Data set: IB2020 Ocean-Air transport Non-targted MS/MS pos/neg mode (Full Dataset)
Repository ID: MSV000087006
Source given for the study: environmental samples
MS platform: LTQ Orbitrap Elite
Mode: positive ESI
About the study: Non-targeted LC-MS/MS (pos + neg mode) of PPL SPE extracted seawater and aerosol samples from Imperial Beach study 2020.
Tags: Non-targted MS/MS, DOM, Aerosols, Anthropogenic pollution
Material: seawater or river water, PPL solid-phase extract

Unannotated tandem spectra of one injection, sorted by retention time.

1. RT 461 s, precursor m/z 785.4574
strong (>30%): 785.455 725.432 707.421
medium (5-30%): 767.449 689.408
weak (<5%): 253.135 402.408 511.343 535.405 276.696 70.993 672.769 490.870 106.854

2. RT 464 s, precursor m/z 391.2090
strong (>30%): 391.209
medium (5-30%): 373.201 149.022
weak (<5%): 359.149 359.181 313.177 299.162 327.192 341.171 327.156 341.135 123.079 355.186 347.180

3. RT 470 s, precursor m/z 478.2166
strong (>30%): 112.111 350.303
medium (5-30%): 238.215 332.292
weak (<5%): 460.217 70.065 418.171

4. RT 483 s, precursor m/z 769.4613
strong (>30%): 769.461 709.434
medium (5-30%): 254.246 691.414 751.431 271.271
weak (<5%): 375.438 308.318 128.893 516.174 377.306 412.656 713.118 577.965

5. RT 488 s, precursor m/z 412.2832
strong (>30%): 412.287 96.080 112.075
medium (5-30%): 394.273 204.101 269.189 377.267 93.069 119.085 147.116 136.074 394.202 121.100 152.070

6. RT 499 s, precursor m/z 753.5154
strong (>30%): 377.260 376.256 378.263
medium (5-30%): 440.375 262.253 398.200 95.085 703.658 65.045 391.885 541.618 243.084 338.206 271.780

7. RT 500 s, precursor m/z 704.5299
strong (>30%): 254.247 329.278
medium (5-30%): 312.251 145.085
weak (<5%): 259.166 117.054 213.053 108.121 73.064 539.969 385.962 104.106 170.945 387.661

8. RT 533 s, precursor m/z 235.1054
strong (>30%): 235.105 151.038
medium (5-30%): 111.053
weak (<5%): 152.042

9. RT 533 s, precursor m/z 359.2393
strong (>30%): 359.241
weak (<5%): 327.156 341.210 299.162 327.194 341.173 313.215 285.183 313.178 285.147 161.095 295.204 229.120 323.199

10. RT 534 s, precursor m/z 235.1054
strong (>30%): 235.105 151.038
medium (5-30%): 111.053
weak (<5%): 152.042

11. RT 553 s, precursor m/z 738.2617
strong (>30%): 574.370 575.374 576.386
medium (5-30%): 577.389 132.101 400.231
weak (<5%): 440.263 610.346 480.292 738.259 192.122 190.106 320.168 248.147

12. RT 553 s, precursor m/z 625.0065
strong (>30%): 529.016 396.991 394.993 625.002
medium (5-30%): 500.986 463.124 465.123 243.001 153.000 244.998 354.942 527.308 121.100
weak (<5%): 352.940

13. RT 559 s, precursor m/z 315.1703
strong (>30%): 315.169 170.085 154.108
weak (<5%): 186.164 283.113 153.101 114.961 181.086 251.057 116.973 115.967 283.143 297.184 255.173

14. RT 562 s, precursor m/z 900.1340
strong (>30%): 572.355 574.370
medium (5-30%): 736.242 608.330 400.231 576.385 738.260 132.101 494.308 320.168 190.106 610.347
weak (<5%): 573.363 360.200

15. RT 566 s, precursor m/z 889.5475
strong (>30%): 889.544
weak (<5%): 184.073

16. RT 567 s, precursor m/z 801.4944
strong (>30%): 801.493

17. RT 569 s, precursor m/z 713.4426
strong (>30%): 713.440

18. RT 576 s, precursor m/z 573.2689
strong (>30%): 493.300
medium (5-30%): 163.073
weak (<5%): 445.250 89.059 137.095 149.095 189.127 95.049 121.039 78.074

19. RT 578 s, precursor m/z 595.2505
strong (>30%): 595.248
medium (5-30%): 283.017 313.272 415.219
weak (<5%): 265.007 433.229 184.072 475.301 203.051 176.992 353.266 135.117 357.054 483.124

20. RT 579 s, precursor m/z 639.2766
strong (>30%): 639.274
weak (<5%): 519.326 520.328

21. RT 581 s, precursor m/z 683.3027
strong (>30%): 683.300
weak (<5%): 563.352 345.057

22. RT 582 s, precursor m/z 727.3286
strong (>30%): 727.326
weak (<5%): 607.377 608.382

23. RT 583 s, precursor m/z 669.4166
strong (>30%): 669.414

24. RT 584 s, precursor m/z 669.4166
strong (>30%): 669.414

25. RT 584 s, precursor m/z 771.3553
strong (>30%): 771.352
weak (<5%): 651.403

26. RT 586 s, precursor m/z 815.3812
strong (>30%): 815.379
weak (<5%): 695.430 696.434

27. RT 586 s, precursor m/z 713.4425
strong (>30%): 713.440

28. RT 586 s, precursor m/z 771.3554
strong (>30%): 771.353
weak (<5%): 651.401 184.072

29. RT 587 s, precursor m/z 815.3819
strong (>30%): 815.380
weak (<5%): 695.435 696.439

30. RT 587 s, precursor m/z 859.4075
strong (>30%): 859.404
weak (<5%): 739.461 740.453
